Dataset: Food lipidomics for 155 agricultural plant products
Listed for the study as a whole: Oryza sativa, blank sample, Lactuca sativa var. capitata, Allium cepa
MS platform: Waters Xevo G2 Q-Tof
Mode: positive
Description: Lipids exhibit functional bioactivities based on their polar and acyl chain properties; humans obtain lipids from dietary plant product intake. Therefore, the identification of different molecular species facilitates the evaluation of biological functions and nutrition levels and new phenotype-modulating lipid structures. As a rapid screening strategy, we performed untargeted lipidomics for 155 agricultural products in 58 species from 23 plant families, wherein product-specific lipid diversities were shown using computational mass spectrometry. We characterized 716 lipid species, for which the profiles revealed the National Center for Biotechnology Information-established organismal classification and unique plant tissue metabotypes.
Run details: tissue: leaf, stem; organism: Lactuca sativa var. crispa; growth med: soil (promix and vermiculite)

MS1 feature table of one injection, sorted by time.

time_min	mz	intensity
6.61	1465.970	3.6e2
6.61	561.524	2.8e2
6.61	782.569	9.5e2
6.61	1051.811	6.7e2
6.61	580.560	3.6e2
6.61	1052.847	3.5e2
6.62	756.552	1.1e3
6.62	583.574	9.2e2
6.62	1463.017	8.2e2
6.62	759.565	7.8e2
6.62	1032.837	6.6e2
6.62	1461.977	5.3e2
6.62	787.598	5.0e2
6.62	858.704	3.9e2
6.62	1463.985	1.5e3
6.62	1076.825	1.4e3
6.62	583.565	8.4e2
6.62	170.128	8.3e2
6.62	716.509	8.0e2
6.62	866.692	4.8e2
6.62	555.433	4.5e2
6.62	747.585	3.2e2
6.62	199.168	3.1e2
6.63	697.689	1.3e3
6.63	553.533	9.0e2
6.63	1032.812	7.9e2
6.63	895.543	6.4e2
6.63	325.351	6.0e2
6.63	263.239	5.8e2
6.63	619.558	4.2e2
6.63	689.494	4.0e2
6.63	781.554	3.9e2
6.63	892.551	3.7e2
6.63	118.085	3.5e2
6.63	565.553	3.2e2
6.63	778.549	3.1e2
6.63	1462.949	1.6e3
6.63	782.647	1.5e3
6.63	281.247	1.5e3
6.63	631.597	1.2e3
6.63	391.285	1.2e3
6.63	413.798	8.7e2
6.63	921.757	4.8e2
6.63	844.674	4.5e2
6.63	129.100	4.2e2
6.63	880.609	4.2e2
6.63	717.535	3.9e2
6.63	881.636	3.9e2
6.63	537.506	3.4e2
6.63	1465.036	2.8e2
6.64	714.514	1.6e3
6.64	325.343	1.1e3
6.64	730.668	5.4e2
6.64	882.658	3.5e2
6.66	648.630	1.2e3
6.66	650.641	1.2e3
6.66	397.382	9.8e2
6.66	874.725	9.7e2
6.66	263.235	6.9e2
6.66	692.660	5.1e2
6.66	429.317	3.5e2
6.66	877.688	3.5e2
6.66	711.481	3.3e2
6.67	664.653	1.6e3
6.67	738.692	1.5e3
6.67	893.559	1.1e3
6.67	663.643	8.7e2
6.67	948.775	7.7e2
6.67	643.546	6.6e2
6.67	636.625	6.5e2
6.67	581.462	4.7e2
6.67	597.484	3.3e2
6.68	884.711	1.4e3
6.68	894.533	8.5e2
6.68	929.618	6.2e2
6.68	626.592	4.2e2
6.68	907.537	4.1e2
6.68	662.628	4.0e2
6.68	845.695	3.8e2
6.68	651.658	3.1e2
6.68	757.575	3.0e2
6.70	780.564	7.3e2
6.70	845.618	6.4e2
6.70	1028.834	6.1e2
6.70	717.640	5.3e2
6.70	897.724	3.0e2
6.70	887.740	1.1e3
6.70	665.655	8.8e2
6.70	719.477	6.8e2
6.70	713.483	5.8e2
6.70	783.561	5.7e2
6.70	695.458	5.6e2
6.70	698.647	4.4e2
6.70	842.667	4.4e2
6.70	1446.963	4.1e2
6.70	856.691	3.4e2
6.70	930.606	2.9e2
6.71	886.748	1.6e3
6.71	947.763	1.2e3
6.71	885.539	4.0e2
6.71	912.747	3.1e2
6.72	1027.825	1.0e3
6.72	149.022	7.7e2
6.72	765.615	6.9e2
6.72	566.448	4.5e2
6.72	766.637	4.2e2
6.72	808.542	7.7e2
6.72	912.764	6.1e2
6.72	856.679	5.2e2
6.72	1460.958	4.0e2
6.72	823.659	3.8e2
6.72	665.661	3.1e2
6.72	595.487	3.1e2
6.72	429.323	2.8e2
6.73	1463.959	1.6e3
6.73	1464.985	1.2e3
6.73	850.582	7.1e2
6.73	899.727	6.5e2
6.73	749.644	5.3e2
6.73	1059.820	4.4e2
6.73	151.122	3.5e2
6.73	712.494	1.1e3
6.73	947.775	9.9e2
6.73	885.730	9.8e2
6.73	1446.942	4.9e2
6.73	663.633	4.0e2
6.73	629.574	3.8e2
6.73	544.546	3.5e2
6.73	712.470	8.4e2
6.73	429.377	3.8e2
6.73	844.597	3.1e2
6.73	682.624	3.0e2
6.74	808.554	7.6e2
6.74	404.778	4.8e2
6.74	896.703	4.5e2
6.74	760.588	4.4e2
6.74	710.644	3.1e2
6.74	842.640	2.8e2
6.74	782.552	9.9e2
6.74	690.519	9.6e2
6.74	895.555	6.8e2
6.74	784.575	6.7e2
6.74	851.602	5.9e2
6.74	1467.903	3.1e2
6.74	809.532	2.9e2
6.75	391.285	1.2e3
6.75	721.650	7.1e2
6.75	691.512	7.1e2
6.75	907.526	4.8e2
6.75	697.477	4.7e2
6.75	688.496	4.7e2
6.75	409.378	4.0e2
6.75	844.685	4.0e2
6.75	532.410	3.8e2
6.75	908.015	3.1e2
6.75	884.708	1.6e3
6.75	850.619	1.2e3
6.75	581.588	1.1e3
6.75	759.558	8.2e2
6.75	874.687	6.0e2
6.75	554.449	6.0e2
6.75	575.490	5.8e2
6.75	603.545	3.2e2
6.76	1465.015	6.8e2
6.76	782.588	4.2e2
6.76	778.526	3.9e2
6.76	981.766	3.2e2
6.76	720.648	1.4e3
6.76	712.486	1.1e3
6.76	715.512	6.6e2
6.76	868.673	4.8e2
6.76	897.726	4.0e2
6.76	948.757	3.6e2
6.76	425.796	3.4e2
6.77	391.291	8.7e2
6.77	697.471	6.5e2
6.77	593.463	3.9e2
6.77	167.035	3.9e2
6.77	858.680	3.0e2
6.78	759.576	1.4e3
6.78	894.545	8.4e2
6.78	537.522	7.2e2
6.78	673.485	4.1e2
6.78	747.614	3.2e2
6.78	710.468	3.1e2
6.78	690.501	1.3e3
6.78	899.718	1.0e3
6.78	895.537	5.6e2
6.78	784.539	3.5e2
6.78	558.516	3.1e2
6.79	582.571	8.3e2
6.79	888.705	7.4e2
6.79	149.928	6.8e2
6.79	708.640	6.5e2
6.79	537.510	5.6e2
6.79	190.956	5.5e2
6.79	758.563	1.5e3
6.79	553.432	1.3e3
6.79	536.428	1.2e3
6.79	581.463	1.2e3
